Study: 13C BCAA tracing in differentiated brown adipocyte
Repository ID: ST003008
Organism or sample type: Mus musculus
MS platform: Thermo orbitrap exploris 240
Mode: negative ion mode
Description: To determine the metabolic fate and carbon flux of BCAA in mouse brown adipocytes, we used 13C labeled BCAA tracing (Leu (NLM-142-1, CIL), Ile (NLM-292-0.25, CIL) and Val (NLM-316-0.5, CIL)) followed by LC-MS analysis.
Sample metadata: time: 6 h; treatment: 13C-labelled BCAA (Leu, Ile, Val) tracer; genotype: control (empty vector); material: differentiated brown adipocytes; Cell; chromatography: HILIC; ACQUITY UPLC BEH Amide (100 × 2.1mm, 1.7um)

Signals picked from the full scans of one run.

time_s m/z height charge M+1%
14 217.0659 8.9e4 1 19
18 201.0712 1.1e5 - -
27 217.0659 8.8e4 - -
32 178.8804 6.1e5 - -
32 146.9084 5.6e5 - -
32 87.0087 5.5e5 - -
32 293.1797 5.0e5 - -
32 215.0328 4.5e5 - -
32 114.9363 4.4e5 - -
32 305.0820 3.6e5 - -
32 241.2174 3.2e5 - -
32 162.9398 3.1e5 - -
32 148.9065 3.0e5 - -
32 180.8786 2.6e5 - -
32 242.0519 2.4e5 - -
32 309.1746 1.9e5 - -
32 168.9893 1.8e5 - -
32 79.9570 1.6e5 - -
32 137.0244 1.5e5 - -
32 463.3275 1.4e5 - -
32 217.0299 1.4e5 - -
32 253.2174 1.3e5 - -
32 101.0244 1.2e5 - -
32 341.2222 1.0e5 - -
32 210.9996 9.8e4 - -
32 98.0247 9.7e4 - -
32 155.8742 9.5e4 - -
32 161.0455 9.1e4 - -
32 297.2437 8.9e4 - -
32 185.0608 8.2e4 - -
32 115.0401 7.8e4 - -
32 181.0255 7.5e4 - -
32 337.2363 8.3e5 - -
32 252.0735 8.0e5 - -
32 465.3043 7.5e5 1 28
32 365.2669 7.1e5 1 20
32 187.0070 7.0e5 1 11
32 172.9913 6.5e5 - -
32 279.1636 6.2e5 - -
32 209.0853 5.6e5 1 10
32 465.2890 5.3e5 1 23
32 202.0786 5.2e5 - -
32 179.0560 5.1e5 - -
32 126.9051 5.1e5 - -
32 195.0696 3.9e5 - -
32 397.2262 3.7e5 - -
32 411.2418 3.4e5 - -
32 227.2018 3.3e5 - -
32 281.2488 3.3e5 - -
32 316.9362 2.9e5 - -
32 421.2263 2.9e5 - -
32 88.0040 2.7e5 - -
32 115.9206 2.5e5 - -
32 353.1998 2.4e5 - -
32 187.0419 2.4e5 - -
32 124.0074 2.3e5 - -
32 182.0095 2.3e5 - -
32 310.9021 2.3e5 - -
32 117.9287 2.2e5 - -
32 367.3576 1.9e5 - -
32 142.9533 1.8e5 - -
32 156.0014 1.7e5 - -
32 311.2958 1.6e5 - -
32 337.2058 1.5e5 - -
32 367.2159 1.5e5 - -
32 323.1901 1.4e5 - -
32 337.1329 1.3e5 - -
32 425.2575 1.3e5 - -
32 239.0674 1.3e5 - -
32 114.9341 1.3e5 - -
32 156.9985 1.2e5 - -
32 368.2412 1.2e5 - -
32 447.2701 1.1e5 - -
32 251.1290 1.1e5 - -
32 367.2305 1.0e5 - -
32 72.9931 1.0e5 - -
32 381.2312 8.9e4 - -
32 377.2362 8.9e4 - -
32 172.0251 8.3e4 - -
32 395.3892 8.2e4 - -
32 269.2124 8.2e4 - -
32 230.9969 8.1e4 - -
32 421.2027 6.7e5 1 24
32 156.9909 5.4e5 - -
32 424.1773 5.2e5 1 22
32 221.0489 4.8e5 1 17
32 73.0295 3.7e5 - -
32 181.0540 3.5e5 - -
32 314.9389 3.2e5 - -
32 239.0774 3.0e5 - -
32 158.9391 2.5e5 - -
32 179.0380 2.5e5 - -
32 94.0047 1.8e5 - -
32 495.1395 1.7e5 - -
32 96.9601 1.7e5 - -
32 286.1352 1.7e5 - -
32 481.2993 1.6e5 - -
32 134.0473 1.6e5 - -
32 279.1273 1.4e5 - -
32 440.1513 1.4e5 - -
